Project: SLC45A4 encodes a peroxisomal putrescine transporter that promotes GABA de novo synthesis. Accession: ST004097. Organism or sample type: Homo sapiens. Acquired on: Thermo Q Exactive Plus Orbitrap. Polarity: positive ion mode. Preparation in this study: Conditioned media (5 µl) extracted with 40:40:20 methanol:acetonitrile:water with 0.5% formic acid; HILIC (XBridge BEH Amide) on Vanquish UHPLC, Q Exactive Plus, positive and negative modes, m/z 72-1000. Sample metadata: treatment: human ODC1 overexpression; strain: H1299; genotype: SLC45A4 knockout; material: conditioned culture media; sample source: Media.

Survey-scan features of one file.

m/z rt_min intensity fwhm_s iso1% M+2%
147.113 15.69 7.1e4 55 - -
211.095 15.69 5.9e4 21 - -
241.105 15.69 5.7e4 31 - -
205.107 15.69 5.4e4 24 - -
386.202 15.69 5.1e4 24 - -
76.076 15.69 4.7e4 36 - -
87.067 15.70 7.2e4 27 - -
175.119 15.70 7.2e4 66 - -
173.129 15.70 6.7e4 568 - -
117.066 15.70 6.3e4 208 - -
203.053 15.70 5.5e4 81 - -
75.101 15.70 5.3e4 28 - -
112.040 15.70 6.6e4 99 - -
139.135 15.70 5.3e4 37 - -
134.056 15.70 4.5e4 7 - -
157.083 15.70 4.3e4 6 - -
158.067 15.71 6.6e4 46 - -
206.103 15.71 4.7e4 9 - -
119.086 15.72 6.3e4 4 - -
168.066 15.72 4.9e4 16 - -
187.144 15.72 4.9e4 24 - -
224.128 15.73 2.1e5 151 - -
267.144 15.73 6.6e4 151 - -
178.072 15.73 4.7e4 10 - -
266.124 15.73 4.5e4 8 - -
144.066 15.73 4.4e4 7 - -
165.076 15.73 1.5e5 139 - -
178.108 15.73 8.7e4 166 - -
281.159 15.73 6.1e4 62 - -
351.178 15.73 4.6e4 6 - -
230.248 15.73 4.3e4 6 - -
298.186 15.74 1.2e5 602 - -
186.113 15.74 1.0e5 192 - -
147.065 15.74 6.4e4 143 - -
204.123 15.74 6.3e4 143 - -
201.037 15.74 5.0e4 3 - -
209.139 15.74 4.7e4 128 - -
190.108 15.74 4.4e4 8 - -
254.124 15.74 9.9e4 161 - -
146.093 15.74 5.9e4 43 - -
131.082 15.74 5.6e4 102 - -
155.076 15.74 5.1e4 58 - -
222.149 15.74 4.4e4 2 - -
152.071 15.75 1.3e5 157 - -
188.092 15.75 6.4e4 150 - -
415.780 15.75 5.0e4 7 - -
162.076 15.76 1.9e5 83 - -
113.046 15.76 1.4e5 486 - -
210.106 15.76 4.3e4 13 - -
160.097 15.76 7.3e4 148 - -
103.039 15.76 6.3e4 144 - -
216.123 15.76 5.2e4 64 - -
113.054 15.76 4.8e4 8 - -
234.170 15.77 1.3e5 73 - -
113.035 15.77 9.8e4 94 - -
280.175 15.77 5.6e4 90 - -
159.113 15.77 5.3e4 198 - -
125.033 15.77 4.7e4 12 - -
143.057 15.77 9.9e4 455 - -
192.123 15.77 9.3e4 366 - -
116.046 15.78 2.2e5 20 - -
138.055 15.78 8.7e4 166 - -
180.087 15.78 7.0e4 84 - -
132.066 15.78 6.4e4 89 - -
158.118 15.78 6.3e4 616 - -
189.124 15.78 5.4e4 13 - -
245.100 15.78 4.5e4 5 - -
174.113 15.78 1.3e5 153 - -
227.176 15.78 4.4e4 5 - -
187.144 15.79 5.3e4 31 - -
240.925 15.79 4.5e4 11 - -
114.067 15.80 6.5e4 165 - -
473.302 15.80 5.4e4 2 - -
117.030 15.80 5.3e4 37 - -
153.077 15.80 5.1e4 12 - -
148.061 15.80 5.1e4 14 - -
266.160 15.80 4.8e4 44 - -
183.113 15.80 4.5e4 28 - -
141.041 15.80 1.5e5 27 - -
169.086 15.80 8.2e4 117 - -
96.045 15.81 1.2e5 732 - -
84.045 15.81 5.3e4 53 - -
162.113 15.81 5.1e4 66 - -
161.092 15.81 4.5e4 14 - -
503.330 15.81 5.8e4 8 - -
138.030 15.81 5.8e4 81 - -
392.265 15.81 4.5e4 3 - -
206.103 15.81 4.3e4 13 - -
226.165 15.81 4.3e4 5 - -
132.077 15.82 8.6e4 139 - -
90.056 15.83 1.9e5 98 - -
159.077 15.83 7.2e4 64 - -
114.055 15.83 4.6e4 6 - -
96.056 15.83 7.0e4 191 - -
123.117 15.83 4.4e4 6 - -
147.077 15.84 1.5e5 69 - -
123.085 15.84 9.4e4 121 - -
176.103 15.84 9.1e4 26 - -
190.108 15.84 4.5e4 5 - -
230.175 15.84 7.7e4 157 - -
